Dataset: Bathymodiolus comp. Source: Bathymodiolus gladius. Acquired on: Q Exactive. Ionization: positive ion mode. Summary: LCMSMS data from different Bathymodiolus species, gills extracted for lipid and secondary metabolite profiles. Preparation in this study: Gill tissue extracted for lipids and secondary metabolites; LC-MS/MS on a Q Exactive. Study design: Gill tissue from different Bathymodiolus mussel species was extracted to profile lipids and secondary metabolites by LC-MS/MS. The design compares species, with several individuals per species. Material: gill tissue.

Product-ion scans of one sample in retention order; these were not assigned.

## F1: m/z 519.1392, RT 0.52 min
91.0579 / 2727
149.0447 / 1143
167.0553 / 4221
223.0642 / 428
225.0429 / 444
239.0952 / 1042
281.0503 / 1215
299.0615 / 10000
300.0620 / 1011
344.9768 / 3303
359.0283 / 1313

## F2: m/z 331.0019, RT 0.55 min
98.9846 / 10000
176.9891 / 850
258.8770 / 1044
269.2666 / 2162
302.8668 / 1334

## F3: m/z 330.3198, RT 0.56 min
98.9845 / 10000
174.9920 / 551
176.9890 / 779
258.8770 / 980
268.2632 / 4102
269.2665 / 2671
302.8665 / 1246

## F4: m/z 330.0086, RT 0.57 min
98.9845 / 10000
174.9920 / 743
176.9890 / 497
268.2632 / 6548
269.2666 / 1259
302.8668 / 490

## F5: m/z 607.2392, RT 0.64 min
96.9221 / 608
112.8960 / 1522
114.8932 / 573
140.0681 / 10000
156.0421 / 4829
169.9857 / 3872
185.9603 / 3723
187.9573 / 437
201.9354 / 2367
217.9107 / 526
316.9828 / 2235
332.9569 / 594
374.9413 / 827
404.1527 / 914
429.1484 / 510
607.2318 / 4673

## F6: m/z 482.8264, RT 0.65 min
96.9222 / 626
112.8959 / 2021
114.8932 / 945
140.0681 / 6914
141.0717 / 764
156.0421 / 10000
157.0458 / 827
158.0400 / 961
169.9857 / 6470
171.9806 / 1110
185.9601 / 5425
187.9569 / 2186
201.9351 / 6733
203.9322 / 1608
217.9107 / 1287
219.9081 / 411
249.0752 / 434

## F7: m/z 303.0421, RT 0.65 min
140.0681 / 10000
156.0420 / 5898
184.9797 / 423
185.9612 / 2598
187.9575 / 404

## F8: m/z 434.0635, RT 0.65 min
112.8960 / 591
140.0681 / 10000
156.0420 / 3572
169.9857 / 2440
185.9603 / 1059
201.9352 / 1031
316.9827 / 709

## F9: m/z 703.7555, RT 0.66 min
74.0971 / 402
112.8959 / 820
140.0681 / 10000
141.0718 / 504
156.0420 / 9531
157.0456 / 632
158.0399 / 822
169.9856 / 1451
185.9599 / 3389
187.9568 / 530
201.9348 / 2966
203.9320 / 474
217.9107 / 872
257.1469 / 1329
316.9835 / 762
332.9566 / 1207
348.9305 / 616

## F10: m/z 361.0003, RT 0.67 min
96.9222 / 433
140.0681 / 10000
156.0421 / 8213
169.9858 / 1427
185.9607 / 3352
187.9574 / 413
214.0063 / 449

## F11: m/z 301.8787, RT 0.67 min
80.9484 / 580
96.9222 / 994
112.8960 / 532
140.0681 / 9165
156.0420 / 4517
169.9857 / 3789
184.9798 / 769
185.9612 / 10000
240.2321 / 1045

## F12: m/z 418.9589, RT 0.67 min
96.9222 / 665
118.0864 / 515
140.0681 / 10000
156.0421 / 8696
169.9857 / 2151
185.9604 / 2415
240.2321 / 820

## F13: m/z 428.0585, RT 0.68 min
140.0681 / 10000
156.0420 / 4641
164.9204 / 448
169.9857 / 916
185.9607 / 2708

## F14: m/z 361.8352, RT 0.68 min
96.9222 / 491
140.0682 / 10000
141.0718 / 621
156.0421 / 7568
157.0458 / 536
169.9858 / 1294
185.9607 / 5356
187.9574 / 663
214.0063 / 464

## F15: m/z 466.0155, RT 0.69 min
140.0681 / 6548
156.0420 / 10000
169.9857 / 1641
185.9603 / 3147
187.9572 / 504
201.9351 / 1404

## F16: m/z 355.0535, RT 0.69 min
96.9222 / 630
112.8960 / 898
140.0681 / 10000
156.0420 / 2754
169.9857 / 3789
180.8944 / 570
185.9605 / 1057
192.0243 / 495

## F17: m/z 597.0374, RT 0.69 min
112.8959 / 600
140.0680 / 10000
141.0716 / 423
156.0420 / 8618
158.0398 / 446
169.9856 / 1395
185.9598 / 2822
201.9348 / 1674
257.1468 / 406
316.9828 / 939
331.9761 / 455
332.9561 / 772

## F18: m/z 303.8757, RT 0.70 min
140.0681 / 10000
141.0717 / 760
156.0420 / 5425
157.0458 / 428
185.9611 / 3601
187.9575 / 660

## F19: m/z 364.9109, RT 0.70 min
96.9222 / 811
112.8960 / 2095
114.8934 / 472
134.0187 / 400
140.0681 / 5586
141.0717 / 911
156.0421 / 3237
157.0456 / 560
158.0399 / 1129
160.0346 / 601
169.9858 / 4717
180.8944 / 710
185.9604 / 2900
187.9568 / 449
200.9536 / 1182
201.9355 / 10000
216.9275 / 459
217.9108 / 1595
241.0162 / 406
249.0755 / 1836

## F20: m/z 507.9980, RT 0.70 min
112.8960 / 408
140.0681 / 10000
156.0420 / 6440
169.9857 / 1343
185.9601 / 2438
201.9348 / 609
332.9563 / 453

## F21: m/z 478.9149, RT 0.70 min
112.8960 / 445
140.0681 / 10000
141.0716 / 566
156.0420 / 7588
157.0457 / 454
158.0398 / 519
169.9857 / 4419
185.9601 / 4133
201.9353 / 424
257.1469 / 1266
316.9827 / 614
331.9759 / 675

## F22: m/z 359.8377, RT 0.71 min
80.9483 / 612
96.9222 / 1809
112.8960 / 585
140.0681 / 9873
153.9907 / 415
156.0420 / 6265
169.9857 / 4431
185.9607 / 10000
196.8685 / 596
214.0062 / 441

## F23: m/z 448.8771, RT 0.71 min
59.0611 / 572
96.9221 / 411
112.8960 / 598
140.0681 / 10000
156.0420 / 4373
169.9857 / 5215
185.9602 / 6528
201.9353 / 956
257.1470 / 492
316.9831 / 421
331.9763 / 635
332.9568 / 970

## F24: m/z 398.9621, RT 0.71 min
80.9484 / 1042
96.9221 / 1764
98.9194 / 740
120.0031 / 425
134.0189 / 549
140.0681 / 10000
141.0717 / 620
148.0038 / 2952
156.0421 / 5527
169.9858 / 1672
185.9609 / 1417
261.1295 / 404
281.0471 / 1620
282.0481 / 487
291.0162 / 517

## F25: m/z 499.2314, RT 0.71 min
112.8960 / 894
114.8932 / 577
140.0680 / 10000
156.0420 / 5273
158.0401 / 814
169.9857 / 2335
185.9602 / 2200
187.9568 / 645
201.9347 / 1709
203.9320 / 528
217.9106 / 957
257.1469 / 914
265.0697 / 1080
382.1488 / 3784
383.1508 / 583

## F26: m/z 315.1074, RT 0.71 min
80.9484 / 858
140.0681 / 10000
141.0716 / 473
156.0420 / 1060
198.0526 / 1070
257.1470 / 2891

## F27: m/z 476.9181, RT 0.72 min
96.9222 / 445
140.0681 / 10000
141.0717 / 458
156.0420 / 8667
169.9857 / 1257
185.9602 / 2302
187.9570 / 437
257.1469 / 819

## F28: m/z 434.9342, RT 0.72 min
112.8960 / 448
140.0681 / 10000
141.0716 / 659
156.0420 / 6040
169.9857 / 2974
185.9601 / 1490
201.9350 / 621
316.9825 / 644

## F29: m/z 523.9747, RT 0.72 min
112.8959 / 476
140.0681 / 7666
141.0716 / 403
156.0420 / 10000
169.9857 / 1663
185.9601 / 2832
201.9349 / 1610
257.1469 / 480
316.9821 / 603

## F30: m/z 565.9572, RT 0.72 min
140.0680 / 10000
156.0420 / 8037
169.9856 / 1254
185.9600 / 1932
201.9348 / 595
257.1470 / 734
316.9833 / 417
332.9569 / 438

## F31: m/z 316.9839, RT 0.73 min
140.0681 / 2194
169.9857 / 10000
185.9611 / 1918
201.9352 / 582

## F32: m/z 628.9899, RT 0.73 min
112.8959 / 459
140.0681 / 8091
141.0718 / 521
156.0421 / 10000
157.0457 / 529
158.0399 / 547
169.9857 / 903
185.9599 / 2206
201.9346 / 1550
257.1468 / 821
316.9832 / 451
332.9565 / 500

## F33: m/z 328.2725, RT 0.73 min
98.9845 / 568
118.0864 / 1158
140.0681 / 3279
156.0420 / 789
164.9204 / 732
180.8943 / 1638
201.9354 / 1137
211.1915 / 10000
212.1949 / 522

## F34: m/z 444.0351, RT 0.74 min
140.0681 / 9355
156.0420 / 10000
169.9857 / 1687
180.8944 / 443
185.9607 / 1053
201.9353 / 806

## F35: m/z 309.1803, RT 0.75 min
118.0864 / 2102
120.0033 / 547
140.0681 / 9780
141.0716 / 439
156.0421 / 916
162.0500 / 484
162.9978 / 883
166.0838 / 10000
169.9857 / 4473
191.1136 / 771
309.1768 / 745

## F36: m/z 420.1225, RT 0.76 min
140.0681 / 10000
141.0716 / 436
156.0420 / 3125
169.9857 / 4312
185.9603 / 913
257.1470 / 3091

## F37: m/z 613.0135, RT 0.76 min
140.0681 / 10000
141.0716 / 478
156.0420 / 9463
157.0458 / 428
169.9857 / 817
185.9599 / 1732
201.9346 / 876
257.1470 / 813
332.9566 / 569

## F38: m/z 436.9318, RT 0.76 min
140.0681 / 10000
141.0716 / 670
156.0421 / 8662
157.0458 / 515
158.0400 / 864
164.9206 / 426
169.9857 / 6182
185.9600 / 4102
201.9350 / 403
257.1470 / 1427

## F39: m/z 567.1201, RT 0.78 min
140.0681 / 10000
141.0719 / 502
156.0421 / 4224
169.9858 / 1553
185.9601 / 845
257.1470 / 3235
316.9826 / 644

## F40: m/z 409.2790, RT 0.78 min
118.0864 / 10000
140.0681 / 1664
148.0343 / 655
156.0421 / 1119
160.0345 / 910
169.9857 / 905
175.1189 / 3748
185.9604 / 736
201.9352 / 512
263.0976 / 515
292.1976 / 550

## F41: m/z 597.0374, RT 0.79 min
140.0681 / 10000
156.0421 / 5728
169.9857 / 882
185.9600 / 1087
257.1471 / 499
316.9826 / 435

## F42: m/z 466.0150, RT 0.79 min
140.0681 / 5117
156.0421 / 10000
169.9857 / 1547
185.9602 / 864

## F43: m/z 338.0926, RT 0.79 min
116.0709 / 504
140.0681 / 2106
156.0420 / 457
169.9858 / 1527
175.1190 / 10000
179.0902 / 504
191.0404 / 515
191.0767 / 792
191.1137 / 408
192.0243 / 3904
197.1008 / 731
219.0830 / 624
229.9800 / 572
278.0475 / 425

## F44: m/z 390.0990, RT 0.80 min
118.0864 / 5088
129.1023 / 449
140.0681 / 10000
149.0234 / 584
156.0422 / 709
160.0344 / 409
169.9857 / 613
175.1190 / 411
185.9610 / 897

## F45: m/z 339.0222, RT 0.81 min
140.0682 / 580
169.9858 / 3052
174.0139 / 539
174.9978 / 600
175.1189 / 4963
176.1229 / 509
192.0242 / 10000
229.9800 / 1409
321.0536 / 858

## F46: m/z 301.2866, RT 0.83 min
169.9857 / 2205
192.0243 / 2744
240.2320 / 10000
241.2355 / 874
241.9812 / 903
283.0208 / 483
301.2846 / 421

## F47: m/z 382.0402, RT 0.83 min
110.0273 / 1792
129.1023 / 528
132.0091 / 419
140.0679 / 840
148.0038 / 10000
214.0061 / 804
219.0828 / 478
235.0561 / 1081
241.0157 / 945
257.0111 / 1392
267.0320 / 680
275.0219 / 961
279.0328 / 850

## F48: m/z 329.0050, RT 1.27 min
98.9845 / 10000
174.9920 / 1044
176.9888 / 472
268.2632 / 5786

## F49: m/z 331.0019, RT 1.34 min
98.9846 / 10000
174.9923 / 463
176.9890 / 840
268.2632 / 438
269.2667 / 2935
302.8667 / 432

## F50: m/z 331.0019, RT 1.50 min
98.9845 / 10000
174.9921 / 463
176.9889 / 830
258.8770 / 444
268.2631 / 482
269.2665 / 3188
302.8668 / 606

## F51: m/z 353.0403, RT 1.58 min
59.0612 / 604
72.0814 / 453
127.0325 / 10000
128.0408 / 1127
201.0565 / 3691
202.0633 / 547
264.2318 / 593
266.8955 / 518
353.0410 / 569
